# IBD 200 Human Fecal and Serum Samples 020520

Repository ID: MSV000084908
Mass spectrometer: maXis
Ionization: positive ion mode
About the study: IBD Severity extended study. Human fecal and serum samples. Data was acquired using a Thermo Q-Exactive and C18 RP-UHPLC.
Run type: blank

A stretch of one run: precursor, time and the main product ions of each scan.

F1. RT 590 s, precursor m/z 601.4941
# MAIN PEAKS (> 15 %)
164.9865 179.0026 180.9820 194.9978 197.0122 213.0066 214.9881 229.0031 249.0797 267.0914 269.1505 281.1057 507.4195 599.4474
# OTHER PEAKS (≤ 15 %)
180.0016 263.0956 319.1887 598.4913

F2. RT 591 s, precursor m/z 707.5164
# MAIN PEAKS (> 15 %)
707.5060
# OTHER PEAKS (≤ 15 %)
69.0459 115.0751 117.0938 137.0082 175.1344 184.0740 185.0794 233.1793 407.2963 691.5181 691.6000 692.6037 704.2280 704.5704 705.2270 705.4905 705.5803

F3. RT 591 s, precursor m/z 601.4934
# MAIN PEAKS (> 15 %)
164.9872 179.0028 180.9979 194.9977 197.0119 210.9935 214.9890 229.0031 249.0800 263.0959 269.1509 270.1559 437.3350 507.4131 508.4162 599.4459
# OTHER PEAKS (≤ 15 %)
180.0009 196.9772

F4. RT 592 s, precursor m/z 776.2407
# MAIN PEAKS (> 15 %)
184.0750 223.0640 281.0535 297.0830 299.0638 341.0193 355.0704 356.0703 357.0705 359.0315 371.1007 372.1038 373.0990 429.0876 430.0896 774.5635
# OTHER PEAKS (≤ 15 %)
285.0104 773.5756

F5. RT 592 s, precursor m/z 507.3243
# MAIN PEAKS (> 15 %)
95.0875 97.1016 163.1496 239.0057 240.0054 241.0035 252.9845 253.0186 254.0202 254.9997 256.9986 268.2638 269.0159 271.0282 323.0982 339.0969 504.4356 505.4355

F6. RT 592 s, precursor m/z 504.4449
# MAIN PEAKS (> 15 %)
121.0131 239.0060 252.9834 253.0208 255.0002 255.9999 257.0187 269.0181 270.9956 323.0996 339.0921
# OTHER PEAKS (≤ 15 %)
123.0127 240.0073 271.0258 285.0125 407.1896 501.4323 502.5072

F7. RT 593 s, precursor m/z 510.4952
# MAIN PEAKS (> 15 %)
95.0864 97.1018 109.1010 149.1343 233.2266 239.0048 240.0049 241.0018 251.2376 253.0206 254.0226 255.0017 256.0020 257.0134 268.2653 269.0175 270.9948 508.5504

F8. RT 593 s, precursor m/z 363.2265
# MAIN PEAKS (> 15 %)
179.0016 193.0179 194.9980 197.0131 209.0123 210.9920 211.0280 213.0086 227.0238
# OTHER PEAKS (≤ 15 %)
180.0044 180.9989 194.0172 199.0083 210.0092 212.0277 228.0274 229.0022 361.1455

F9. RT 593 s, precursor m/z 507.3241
# MAIN PEAKS (> 15 %)
233.2256 239.0061 240.0061 241.0027 251.2382 252.9829 253.0223 255.0003 256.0011 257.0129 268.2651 269.0174 270.9951 271.0300 323.0980 337.1132 339.0932 504.4397

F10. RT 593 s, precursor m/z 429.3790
# MAIN PEAKS (> 15 %)
133.0502 149.0467 165.0920 167.0580 179.0050 191.1080 194.9966 205.1232
# OTHER PEAKS (≤ 15 %)
109.1033 135.0800 149.0972 163.1121 166.0962 177.0948 189.0924 189.1286 229.0018 427.2973

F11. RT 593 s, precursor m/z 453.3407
# MAIN PEAKS (> 15 %)
121.0136 137.0094 153.0038 171.0147 187.0387
# OTHER PEAKS (≤ 15 %)
69.0683 75.0268 104.9824 118.9978 122.0158 122.9911 138.9893 139.0247 153.0935 155.0204 188.0420 223.0907

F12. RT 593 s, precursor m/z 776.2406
# MAIN PEAKS (> 15 %)
117.0924 175.1346 184.0754 223.0661 281.0538 299.0609 341.0166 355.0714 356.0736 357.0715 359.0300 371.1006 372.1041 429.0912 445.1206 773.5110 773.5689 774.5732

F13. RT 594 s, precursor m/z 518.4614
# MAIN PEAKS (> 15 %)
121.0145 122.0147 137.0091 153.0043 171.0160 205.1081 518.4550
# OTHER PEAKS (≤ 15 %)
119.0002 123.0106 138.0088 139.0060 155.0190 223.1191 239.1136 391.3116 392.3064 457.3919 475.3998

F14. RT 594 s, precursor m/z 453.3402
# MAIN PEAKS (> 15 %)
121.0141 137.0095 153.0047 171.0164 187.0375
# OTHER PEAKS (≤ 15 %)
75.0261 104.9833 118.9994 122.0124 122.9931 154.9842 155.0200 188.0401 205.1177 223.1177 239.1273 453.3362

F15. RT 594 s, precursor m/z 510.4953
# MAIN PEAKS (> 15 %)
135.1187 233.2270 239.0045 240.0080 241.0024 251.2381 253.0197 254.0216 255.0009 255.9986 257.0112 268.2647 269.0174 269.2655 270.9987 323.1003 339.0940 508.5457

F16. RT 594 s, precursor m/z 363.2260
# MAIN PEAKS (> 15 %)
179.0022 180.0034 193.0175 194.0214 194.9961 197.0122 209.0117 211.0260 213.0062 227.0225
# OTHER PEAKS (≤ 15 %)
93.0704 181.0000 193.0854 195.9973 196.0194 210.0187 229.0035 361.1479

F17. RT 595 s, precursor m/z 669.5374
# MAIN PEAKS (> 15 %)
121.0153 121.1019 137.0101 153.0043 171.0151 321.2260 339.2372 391.3083 407.3013 633.5112 651.5125 666.4066 666.4570 666.4955 667.1210 667.4567 667.4979 667.7793

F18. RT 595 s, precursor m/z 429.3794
# MAIN PEAKS (> 15 %)
133.0514 149.0461 150.0443 164.9863 165.0926 167.0599 177.0907 179.0025 180.9832 191.1069 194.9980 197.0144 205.1263 213.0082 214.9870 228.9998
# OTHER PEAKS (≤ 15 %)
121.0160 137.0945

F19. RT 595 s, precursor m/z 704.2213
# MAIN PEAKS (> 15 %)
184.0744 223.0648 355.0693 701.4292 701.5552 702.4325 704.2293
# OTHER PEAKS (≤ 15 %)
185.0764 224.0687 281.0522 297.0812 299.0590 356.0762 359.0280 371.0992 373.0987 700.5373 701.6098

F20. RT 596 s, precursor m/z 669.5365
# MAIN PEAKS (> 15 %)
95.0862 97.1014 117.0915 137.0115 153.0033 311.3039 321.2267 339.2315 407.3021 507.4189 651.5261 653.5363 666.4838 666.5102 667.1171 667.4189 667.4608 667.5051

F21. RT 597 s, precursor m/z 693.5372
# MAIN PEAKS (> 15 %)
691.1356 691.5106
# OTHER PEAKS (≤ 15 %)
117.0925 175.1373 184.0765 221.1645 223.0962 233.1750 263.0937 264.2698 389.2523 425.2178 620.4143 675.6090 677.5992 690.5290 691.3567 691.4606

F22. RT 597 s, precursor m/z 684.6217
# MAIN PEAKS (> 15 %)
137.0086 153.0043 171.0150 389.2910 407.3015 408.3056 409.3018
# OTHER PEAKS (≤ 15 %)
138.0091 139.0054 223.0647 299.0634 355.0697 390.2939 391.2982 429.0879 667.5784 668.5914 681.4884

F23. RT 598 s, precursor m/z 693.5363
# MAIN PEAKS (> 15 %)
691.1354 691.5086
# OTHER PEAKS (≤ 15 %)
87.0475 108.0839 111.1205 115.0761 117.0913 175.1367 233.1769 264.2689 331.2162 354.3744 357.0675 485.3011 677.6161 690.4488 690.5199 691.3353

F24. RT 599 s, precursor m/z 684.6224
# MAIN PEAKS (> 15 %)
137.0089 153.0040 171.0153 355.0697 389.2910 407.3012 408.3031 409.2989
# OTHER PEAKS (≤ 15 %)
139.0055 211.1293 223.0658 281.0511 390.2866 391.2939 667.5861 681.4817 681.5540 682.5799

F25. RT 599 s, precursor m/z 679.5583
# MAIN PEAKS (> 15 %)
389.2917 407.3019 676.5557 677.5080
# OTHER PEAKS (≤ 15 %)
115.0759 117.0902 137.1068 175.1349 215.1460 390.2837 391.2847 408.2881 622.5345 661.4335 667.5880 676.4986 676.7978 677.1210

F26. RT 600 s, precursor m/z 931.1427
# MAIN PEAKS (> 15 %)
117.0927 601.4864 602.4883 603.4837 769.6724 770.6752 771.6806
# OTHER PEAKS (≤ 15 %)
101.0622 115.0744 186.1237 233.1743 677.4807 897.7291 913.7713 914.7672 915.7681 917.7496 929.2272

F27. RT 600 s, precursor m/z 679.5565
# MAIN PEAKS (> 15 %)
117.0936 186.1231 389.2901 407.2994 676.5281 677.4391 677.5114
# OTHER PEAKS (≤ 15 %)
408.2990 642.6099 649.5735 664.5633 667.5839 676.4102 676.4493 676.6030 676.7863 677.3840 677.7808

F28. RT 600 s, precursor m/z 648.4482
# MAIN PEAKS (> 15 %)
175.1341 262.2534 264.2693 339.2298 630.6170 645.4204 645.4736 646.4336 646.4889 646.5593
# OTHER PEAKS (≤ 15 %)
81.0318 184.0742 265.2719 537.2776 593.3403 631.6095 645.3556 646.3386

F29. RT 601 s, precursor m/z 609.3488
# MAIN PEAKS (> 15 %)
117.0934 153.0044 179.0000 236.2389 283.2626 293.1385 313.2948 317.2072 331.2229 355.0694 593.4791 605.4849 606.4885 606.5290 607.2747 607.3204 607.4203 607.4838

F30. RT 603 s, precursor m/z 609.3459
# MAIN PEAKS (> 15 %)
607.3241 609.3397
# OTHER PEAKS (≤ 15 %)
81.0719 87.0455 101.0605 123.0412 213.0077 223.0921 239.0954 269.1392 283.2638 285.0112 331.2245 355.0732 576.4837 606.4722 607.4913 607.5472

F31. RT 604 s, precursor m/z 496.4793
# MAIN PEAKS (> 15 %)
121.0140 137.0091 153.0039 171.0146 254.2486
# OTHER PEAKS (≤ 15 %)
97.1023 104.9820 118.9978 122.0152 123.0111 155.0195 205.1078 221.1015 223.1185 239.1120 373.2935 391.3076 475.3951

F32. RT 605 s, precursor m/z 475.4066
# MAIN PEAKS (> 15 %)
121.0142 137.0086 153.0049 171.0152
# OTHER PEAKS (≤ 15 %)
118.9982 122.0148 123.0118 138.0094 139.0061 139.0267 154.0042 155.0196 173.0135 205.1075 223.1197 391.3092 472.4164 475.4003

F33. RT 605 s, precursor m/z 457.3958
# MAIN PEAKS (> 15 %)
121.0143 122.0139 137.0093 153.0043 171.0139
# OTHER PEAKS (≤ 15 %)
118.9984 122.9928 123.0120 138.0093 155.0192 193.0173 205.1066 209.0140 211.0270 223.1199 225.0433 227.0233 391.3076

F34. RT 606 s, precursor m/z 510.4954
# MAIN PEAKS (> 15 %)
95.0859 111.1171 251.2381 268.2649 508.5493 508.5811
# OTHER PEAKS (≤ 15 %)
83.0851 86.0602 97.1034 107.0883 109.1014 114.0925 121.1031 128.1103 135.1168 137.1340 233.2252 269.2665

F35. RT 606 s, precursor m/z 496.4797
# MAIN PEAKS (> 15 %)
121.0142 137.0093 153.0036 171.0141 205.1077 254.2480
# OTHER PEAKS (≤ 15 %)
118.9978 122.0143 138.0105 155.0195 219.2113 221.1046 223.1207 237.2228 239.1132 373.2946 391.3050 494.5651

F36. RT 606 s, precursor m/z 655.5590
# MAIN PEAKS (> 15 %)
97.1021 121.0138 137.0084 139.0049 153.0044 171.0130 323.2386 325.2550 389.2893 407.3016 408.3047 409.3047 635.5212 636.5268 637.5389 638.5410 639.5410 653.5220

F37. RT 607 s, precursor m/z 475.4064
# MAIN PEAKS (> 15 %)
121.0142 137.0094 153.0047 171.0152
# OTHER PEAKS (≤ 15 %)
118.9990 122.0149 123.0122 138.0099 139.0065 154.0052 155.0004 155.0194 172.0149 205.1086 221.1022 223.1194 391.3055 475.4043

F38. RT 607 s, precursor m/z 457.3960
# MAIN PEAKS (> 15 %)
121.0143 137.0091 153.0039 171.0155 193.0180 207.0333 211.0284 225.0439
# OTHER PEAKS (≤ 15 %)
118.9981 122.0147 123.0120 138.0090 139.0071 154.0058 155.0195 205.1090 209.0120 227.0237

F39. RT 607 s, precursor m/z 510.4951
# MAIN PEAKS (> 15 %)
251.2384 268.2637 269.2669 508.5472 508.5815
# OTHER PEAKS (≤ 15 %)
81.0713 83.0861 93.0721 95.0856 97.1016 109.1032 111.1175 135.1177 149.1320 233.2260 256.2634 270.2788 286.2708

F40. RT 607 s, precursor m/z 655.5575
# MAIN PEAKS (> 15 %)
95.0869 137.0086 153.0040 171.0147 323.2405 325.2555 389.2917 407.3008 408.3040 409.3027 635.5228 636.5234 637.5371 638.5433 639.5452 653.4798 653.5373 655.5605

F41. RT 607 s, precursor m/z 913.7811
# MAIN PEAKS (> 15 %)
101.0598 115.0743 117.0917 175.1322 233.1757 339.0896 425.2030 561.3568 577.3623 593.3957 594.3987 661.4472 663.4666 664.4682 677.4818 845.6671 846.6705 897.7431

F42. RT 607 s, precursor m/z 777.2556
# MAIN PEAKS (> 15 %)
777.2455
# OTHER PEAKS (≤ 15 %)
73.0470 184.0725 223.0645 293.1429 294.1431 297.0834 299.0675 355.0700 356.0724 357.0681 359.0289 371.1031 372.1019 425.1482 426.1507 427.1448 441.1788

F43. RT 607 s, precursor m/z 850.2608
# MAIN PEAKS (> 15 %)
223.0645 281.0522 297.0824 299.0633 355.0704 356.0696 357.0676 371.1013 372.1028 373.0969 429.0888 430.0884 445.1188
# OTHER PEAKS (≤ 15 %)
341.0191 359.0310 431.0875 446.1201 447.1170

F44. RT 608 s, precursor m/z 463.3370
# MAIN PEAKS (> 15 %)
193.0173 194.0174 207.0334 209.0127 211.0280 225.0436 226.0447 227.0235
# OTHER PEAKS (≤ 15 %)
191.0013 195.0142 208.0347 210.0130 212.0287 213.0254 223.0648 228.0237 229.0201 461.3304

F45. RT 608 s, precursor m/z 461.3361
# MAIN PEAKS (> 15 %)
193.0176 194.0183 207.0332 209.0132 211.0283 225.0438 226.0449 227.0239
# OTHER PEAKS (≤ 15 %)
121.0147 137.0097 195.0155 208.0346 210.0131 212.0270 213.0261 228.0233 229.0218 461.3294

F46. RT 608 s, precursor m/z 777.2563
# MAIN PEAKS (> 15 %)
777.2450
# OTHER PEAKS (≤ 15 %)
184.0746 223.0645 293.1420 294.1439 341.0178 355.0703 356.0709 357.0691 359.0274 371.0988 373.1026 425.1487 426.1484 427.1457 429.0887 430.0924 431.0864

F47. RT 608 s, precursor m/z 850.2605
# MAIN PEAKS (> 15 %)
223.0648 281.0514 299.0632 355.0702 356.0712 357.0686 359.0292 371.1013 372.1020 429.0882 430.0898 445.1197
# OTHER PEAKS (≤ 15 %)
297.0826 341.0180 373.0983 431.0869 446.1198 447.1182

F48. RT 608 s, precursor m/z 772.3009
# MAIN PEAKS (> 15 %)
223.0647 281.0521 293.1422 297.0827 299.0619 341.0191 355.0712 356.0720 357.0649 359.0286 371.1013 425.1474 426.1515 427.1475 429.0896 441.1792 445.1202 499.1680

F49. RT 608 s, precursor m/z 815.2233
# MAIN PEAKS (> 15 %)
221.0846 239.0954 281.0520 299.0616 355.0702 356.0704 357.0674 415.0376
# OTHER PEAKS (≤ 15 %)
147.0661 149.0454 184.0742 225.0430 282.0527 300.0636 341.0190 359.0261 416.0345 429.0877

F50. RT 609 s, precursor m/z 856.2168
# MAIN PEAKS (> 15 %)
355.0702 356.0716 357.0685 856.2047
# OTHER PEAKS (≤ 15 %)
223.0651 281.0515 299.0637 358.0680 359.0657 371.1015 372.1012 373.1000 374.0994 429.0883 430.0885 431.0878 432.0899 447.1157

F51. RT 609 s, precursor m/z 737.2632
# MAIN PEAKS (> 15 %)
73.0478 143.1246 149.0447 161.1367 221.0840 223.0645 225.0433 239.0952 341.0186 342.0180 355.0700 359.0289 360.0302 425.1490 429.0930 430.0917 499.1679 500.1678

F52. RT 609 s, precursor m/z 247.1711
# MAIN PEAKS (> 15 %)
124.0883 148.0889
# OTHER PEAKS (≤ 15 %)
83.0612 107.0604 125.0902 165.1143 166.1185

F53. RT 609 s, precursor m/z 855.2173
# MAIN PEAKS (> 15 %)
223.0649 281.0515 299.0636 341.0177 355.0703 356.0706 357.0693 358.0681 359.0284 371.1012 372.1016 373.0986 429.0902 430.0894 431.0874 445.1194
# OTHER PEAKS (≤ 15 %)
446.1210 447.1187

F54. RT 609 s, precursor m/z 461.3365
# MAIN PEAKS (> 15 %)
193.0174 194.0182 207.0330 209.0125 211.0276 225.0436 226.0441 227.0231
# OTHER PEAKS (≤ 15 %)
121.0139 123.0114 137.0091 195.0140 208.0346 210.0133 212.0286 213.0259 228.0248 229.0182

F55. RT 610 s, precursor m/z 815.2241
# MAIN PEAKS (> 15 %)
221.0849 239.0954 281.0512 299.0620 355.0700 356.0708 357.0690
# OTHER PEAKS (≤ 15 %)
147.0665 149.0453 225.0433 267.0007 285.0102 300.0622 341.0183 359.0300 415.0366 416.0383 429.0886

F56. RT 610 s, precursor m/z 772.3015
# MAIN PEAKS (> 15 %)
143.1258 223.0644 281.0525 293.1423 297.0829 299.0634 341.0174 355.0706 356.0709 357.0678 359.0301 369.1419 371.0992 425.1487 426.1497 429.0890 441.1780 499.1674

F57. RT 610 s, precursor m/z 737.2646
# MAIN PEAKS (> 15 %)
73.0473 143.1258 149.0449 161.1363 221.0846 239.0956 341.0188 342.0176 355.0692 356.0690 359.0290 360.0291 425.1474 429.0923 430.0901 499.1649 500.1708 735.5377

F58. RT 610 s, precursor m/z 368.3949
# MAIN PEAKS (> 15 %)
71.0867 73.0471 86.0968 88.0760 102.0917 114.0915 116.1073 144.1413 248.9906 265.0205 267.0020 268.9778 269.0292 281.0495 283.0290 285.0139 285.0503 299.0576

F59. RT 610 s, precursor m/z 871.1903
# MAIN PEAKS (> 15 %)
355.0685 869.5946 871.1807
# OTHER PEAKS (≤ 15 %)
115.0764 117.0925 133.0882 139.0750 287.1945 356.0738 357.0678 359.0255 385.2527 415.0397 429.0929 429.2883 867.5749 867.6160 867.6952

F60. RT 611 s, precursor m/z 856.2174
# MAIN PEAKS (> 15 %)
223.0649 299.0652 343.0153 355.0712 356.0712 357.0683 358.0671 359.0290 360.0284 361.0281 371.1008 372.1014 373.0998 374.1004 429.0881 431.0893 432.0833 447.1197

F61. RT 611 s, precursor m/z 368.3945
# MAIN PEAKS (> 15 %)
368.3890
# OTHER PEAKS (≤ 15 %)
71.0852 83.0859 88.0766 95.0885 102.0903 116.1088 183.0634 186.1883 195.0982 228.2280 237.1058 266.9969 267.0373 283.0384 284.2966 285.0107 324.3322

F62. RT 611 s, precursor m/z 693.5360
# MAIN PEAKS (> 15 %)
115.0753 117.0915 161.1392 179.0004 223.0661 293.1391 354.3696 355.0681 356.0692 357.0727 363.2179 371.0972 425.1436 439.2143 495.2282 512.2582 690.5356 691.5126

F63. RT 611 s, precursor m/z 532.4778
# MAIN PEAKS (> 15 %)
111.0451 121.0140 122.0156 137.0089 171.0167 179.0035 194.9941 207.0359 210.9986 214.9894 267.0351 290.2438 391.3044 513.4433 529.4120 529.4879 529.5285 530.4304

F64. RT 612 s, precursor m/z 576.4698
# MAIN PEAKS (> 15 %)
193.1210 235.1685 293.2519 325.0728 333.2522 334.2343 335.2373 573.4680 573.5051 574.3082 574.4829
# OTHER PEAKS (≤ 15 %)
111.1176 137.0594 169.0511 177.0961 193.0890 293.1740 305.2408

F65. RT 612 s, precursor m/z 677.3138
# MAIN PEAKS (> 15 %)
73.0469 137.0091 143.1261 161.1354 223.0638 283.0299 293.1397 355.0684 356.0739 357.0666 358.0668 363.2224 371.1004 407.2954 425.1494 426.1539 495.2230 675.5175

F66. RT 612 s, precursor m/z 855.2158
# MAIN PEAKS (> 15 %)
223.0643 281.0512 355.0708 356.0704 357.0677 358.0667 359.0278 371.0996 372.1022 373.0988 429.0870 430.0890 431.0880 445.1214
# OTHER PEAKS (≤ 15 %)
297.0848 360.0283 446.1189 447.1197

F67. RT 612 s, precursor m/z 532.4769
# MAIN PEAKS (> 15 %)
121.0137 137.0085 153.0036 171.0138 179.0009 194.9930 197.0121 210.9957 229.0041 290.2446 391.3094 392.3026 529.4720 529.5323 530.4298 530.4651 530.5322
# OTHER PEAKS (≤ 15 %)
123.0782

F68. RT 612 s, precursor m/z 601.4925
# MAIN PEAKS (> 15 %)
164.9853 179.0019 194.9962 197.0126 210.9901 229.0025 249.0806 269.1517 363.2194 507.4156 508.4209 599.4447
# OTHER PEAKS (≤ 15 %)
180.0021 193.0178 213.0087 364.2192 583.4158 599.5360

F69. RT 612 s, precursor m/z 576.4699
# MAIN PEAKS (> 15 %)
85.1021 281.2496 294.2469 333.2503 334.2380 348.2498 573.4839 573.5307 574.3795 574.4867
# OTHER PEAKS (≤ 15 %)
98.0241 109.0679 123.0802 224.9885 282.2487 297.2927 309.0846 543.4999

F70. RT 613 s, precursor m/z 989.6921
# MAIN PEAKS (> 15 %)
101.0608 117.0906 157.1255 175.1358 203.1210 214.1325 215.1448 233.1768 235.1603 273.6937 287.1848 349.2671 986.1893 986.5712 986.7167 987.1964 987.6680 988.1683

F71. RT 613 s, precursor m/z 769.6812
# MAIN PEAKS (> 15 %)
223.0645 281.0533 293.1409 297.0816 299.0620 341.0218 355.0702 356.0715 359.0278 369.1419 371.1027 425.1482 426.1511 429.0909 441.1785 445.1191 499.1638 769.6703

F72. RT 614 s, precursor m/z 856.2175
# MAIN PEAKS (> 15 %)
117.0923 223.0652 301.0612 355.0688 356.0713 357.0657 358.0680 359.0283 361.0274 371.1014 372.1034 373.0995 374.1010 429.0889 431.0880 446.1232 447.1139 853.6298

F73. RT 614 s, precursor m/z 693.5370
# MAIN PEAKS (> 15 %)
117.0925 223.0608 224.0663 293.1428 355.0755 356.0774 363.2233 364.2211 371.0965 425.1414 495.2246 690.5184 691.4186 691.5113
# OTHER PEAKS (≤ 15 %)
121.0156 143.1277 207.0402 691.3267

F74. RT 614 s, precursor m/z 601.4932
# MAIN PEAKS (> 15 %)
164.9863 179.0021 180.9837 193.0179 194.9965 197.0127 210.9933 213.0083 229.0029 269.1504 281.1046 293.1423 363.2197 507.4175 508.4194 583.4156 599.4439 601.4849
